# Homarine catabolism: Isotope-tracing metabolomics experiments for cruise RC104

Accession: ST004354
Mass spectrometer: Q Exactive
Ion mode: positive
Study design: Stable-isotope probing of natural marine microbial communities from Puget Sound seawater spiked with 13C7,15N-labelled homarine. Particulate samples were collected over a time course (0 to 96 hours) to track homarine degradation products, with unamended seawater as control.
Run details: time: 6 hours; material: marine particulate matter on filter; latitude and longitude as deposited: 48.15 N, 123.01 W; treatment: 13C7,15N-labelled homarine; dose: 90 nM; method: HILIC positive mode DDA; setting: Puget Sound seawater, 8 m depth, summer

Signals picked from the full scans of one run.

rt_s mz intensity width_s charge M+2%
1397 289.9838 7.8e3 22 - -
1397 202.9969 7.8e3 15 - -
1397 242.9955 7.4e3 11 - -
1398 182.0773 5.0e4 71 - -
1398 239.0211 4.4e4 100 - -
1398 159.0076 3.4e4 44 - -
1398 156.9825 2.9e4 12 - -
1398 172.9583 1.9e4 52 - -
1398 141.0137 1.6e4 61 - -
1398 83.0379 1.5e4 37 - -
1398 101.0280 1.5e4 41 - -
1398 142.0477 1.1e4 5 - -
1398 301.9516 1.0e4 60 - -
1398 205.9908 8.0e3 52 - -
1398 228.1050 7.7e3 19 - -
1400 83.0151 3.6e4 57 - -
1400 269.0101 3.3e4 67 - -
1400 166.0708 2.2e4 522 - -
1400 160.0123 1.8e4 28 - -
1400 307.9559 1.4e4 45 - -
1400 345.9414 1.3e4 45 - -
1400 145.9342 1.1e4 11 - -
1400 155.9484 7.3e3 17 - -
1400 299.9429 7.2e3 11 - -
1401 168.0435 5.3e4 60 - -
1401 101.9845 3.6e4 83 - -
1401 167.0493 2.1e4 36 - -
1401 159.0155 1.6e4 36 - -
1401 99.9877 1.2e4 58 - -
1401 207.0726 1.1e4 48 - -
1401 175.9898 1.1e4 41 - -
1401 237.9538 8.0e3 26 - -
1402 240.9979 4.1e4 94 - -
1402 145.0276 1.2e4 34 - -
1402 239.9756 8.1e3 14 - -
1402 501.9132 6.5e3 24 - -
1404 154.9476 4.8e4 118 - -
1404 173.9923 4.4e4 61 - -
1404 92.0373 4.4e4 25 - -
1404 140.0041 2.2e4 48 - -
1404 194.9402 1.0e4 16 - -
1404 198.0116 8.5e3 17 - -
1404 102.0665 7.3e3 44 - -
1404 129.1022 6.1e3 13 - -
1405 84.0118 4.2e4 66 - -
1405 120.0326 2.3e4 32 - -
1405 119.0358 1.9e4 47 - -
1405 165.0638 1.8e4 17 - -
1405 163.0293 1.0e4 34 - -
1405 278.9098 8.2e3 14 - -
1405 214.9711 8.1e3 11 - -
1405 186.0358 7.4e3 26 - -
1405 179.0636 6.5e3 11 - -
1406 94.5470 4.0e4 15 - -
1406 238.9878 1.9e4 81 - -
1406 145.0187 1.3e4 66 - -
1406 327.9433 1.2e4 244 - -
1406 144.0308 1.1e4 32 - -
1406 99.1001 6.7e3 18 - -
1406 159.1127 6.7e3 15 - -
1406 138.0274 6.1e3 11 - -
1408 267.9760 2.7e4 418 - -
1408 236.0739 2.6e4 40 - -
1408 125.0196 2.5e4 35 - -
1408 156.9828 1.9e4 11 - -
1408 149.0596 1.1e4 8 - -
1408 221.9202 1.1e4 22 - -
1408 214.9357 9.3e3 36 - -
1408 200.0340 8.4e3 42 - -
1408 98.9904 7.6e3 10 - -
1408 167.0430 7.1e3 6 - -
1409 220.9898 1.2e4 21 - -
1409 110.0603 9.5e3 21 - -
1409 121.0189 9.3e3 32 - -
1409 184.0748 8.7e3 37 - -
1411 219.9891 3.5e4 322 - -
1411 199.9958 3.2e4 246 - -
1411 198.9618 2.4e4 15 - -
1411 77.0392 2.1e4 25 - -
1411 236.8968 2.1e4 25 - -
1411 236.9530 1.8e4 50 - -
1411 99.9709 1.7e4 47 - -
1411 311.9658 1.3e4 53 - -
1411 289.9580 1.3e4 19 - -
1411 303.9024 9.1e3 12 - -
1411 95.5459 8.8e3 12 - -
1411 281.9207 8.8e3 24 - -
1411 183.0782 8.3e3 58 - -
1411 238.9417 6.2e3 14 - -
1412 125.0709 2.6e4 151 - -
1412 170.9251 1.4e4 104 - -
1412 196.9740 1.2e4 26 - -
1412 405.8827 8.4e3 21 - -
1412 161.0406 8.4e3 19 - -
1412 319.9362 7.2e3 10 - -
1413 261.9458 3.6e4 21 - -
1413 222.9523 2.8e4 16 - -
1413 178.9626 1.7e4 24 - -
1413 302.9247 1.6e4 11 - -
1413 280.9111 1.3e4 11 - -
1413 222.9170 1.2e4 17 - -
1413 174.9469 1.2e4 64 - -
1413 214.9394 1.1e4 19 - -
1413 389.9051 1.1e4 18 - -
1413 221.9866 9.4e3 18 - -
1413 328.9039 9.2e3 21 - -
1413 264.9090 8.2e3 42 - -
1415 244.9343 5.6e4 12 1 24
1415 288.9240 2.7e4 11 - -
1415 218.9550 2.5e4 10 - -
1415 300.9043 2.0e4 13 - -
1415 327.9174 1.7e4 12 - -
1415 264.9334 1.4e4 10 - -
1415 304.9015 1.4e4 17 - -
1415 376.8777 1.4e4 8 - -
1415 302.8684 1.2e4 10 - -
1415 123.0553 7.6e3 19 - -
1415 228.1049 7.1e3 7 - -
1416 284.9267 6.1e4 10 - -
1416 326.8834 3.5e4 10 - -
1416 350.8983 3.2e4 12 1 -
1416 77.0392 2.4e4 5 - -
1416 458.8268 2.1e4 9 - -
1416 137.0500 1.2e4 47 - -
1416 310.9059 1.2e4 9 - -
1416 96.0239 1.1e4 58 - -
1416 76.0763 7.1e3 13 - -
1416 98.0604 6.1e3 16 - -
1418 416.8700 2.8e4 13 - -
1418 392.8551 2.5e4 12 - -
1418 286.9242 2.1e4 12 - -
1418 285.9275 2.0e4 7 - -
1418 184.0566 1.8e4 44 - -
1418 156.0766 1.6e4 14 - -
1418 564.7905 1.4e4 5 - -
1418 494.8210 1.3e4 7 - -
1418 436.8450 1.2e4 8 - -
1418 434.8120 1.1e4 8 - -
1418 83.0393 9.3e3 8 - -
1419 95.0400 1.5e4 30 - -
1419 117.0660 1.4e4 35 - -
1419 548.8139 1.3e4 10 - -
1419 482.8417 1.3e4 9 - -
1419 98.9903 1.1e4 10 - -
1419 514.8177 9.2e3 5 - -
1419 118.0056 8.5e3 10 - -
1420 140.1262 1.3e4 7 - -
1420 547.8040 7.2e3 5 - -
1421 89.0795 1.6e4 42 - -
1421 234.1150 1.1e4 88 - -
1421 399.8543 1.1e4 6 - -
1421 391.8653 1.1e4 6 - -
1421 279.1587 1.0e4 34 - -
1421 97.0080 7.6e3 27 - -
1423 614.7978 1.2e4 11 - -
1423 91.0547 8.2e3 30 - -
1424 98.9907 2.7e4 7 - -
1424 273.1263 2.6e4 139 - -
1424 142.0054 2.0e4 18 - -
1424 71.0691 1.4e4 337 - -
1424 73.0402 1.3e4 46 - -
1424 111.5411 1.2e4 23 - -
1425 118.1228 1.5e4 14 - -
1425 95.0188 9.4e3 10 - -
1425 214.1471 9.1e3 44 - -
1425 157.1334 9.0e3 45 - -
1426 140.0167 4.8e4 26 - -
1426 144.1381 3.0e4 74 - -
1426 215.1453 2.5e4 7 - -
1426 139.9629 1.3e4 10 - -
1427 77.0392 3.4e4 9 - -
1427 117.1023 1.4e4 12 - -
1427 163.9961 1.2e4 8 - -
1427 100.0508 1.2e4 34 - -
1429 179.0102 3.4e4 12 - -
1429 80.9803 2.8e4 17 - -
1429 250.9328 2.5e4 7 - -
1429 112.0997 2.1e4 21 - -
1429 170.0268 2.0e4 24 - -
1429 135.1014 2.0e4 5 - -
1429 117.1387 1.7e4 14 - -
1429 665.8145 1.7e4 6 - -
1430 141.1384 3.1e4 63 - -
1430 93.0218 3.0e4 368 - -
1431 180.9394 4.1e4 25 - -
1431 105.0450 3.0e4 25 - -
1431 83.5364 2.4e4 11 - -
1431 102.5358 2.1e4 17 - -
1432 206.9431 4.8e4 36 - -
1432 86.0798 3.9e4 8 - -
1432 99.0556 2.7e4 5 - -
1432 180.9894 2.5e4 13 - -
1432 88.1125 1.7e4 11 - -
1433 187.9779 5.4e4 18 - -
1433 140.0817 3.5e4 7 - -
1433 205.9347 2.1e4 9 - -
1434 119.0816 4.7e4 9 - -
1434 163.9779 4.7e4 19 - -
1434 67.0423 3.2e4 128 - -
1434 111.0555 2.8e4 23 - -
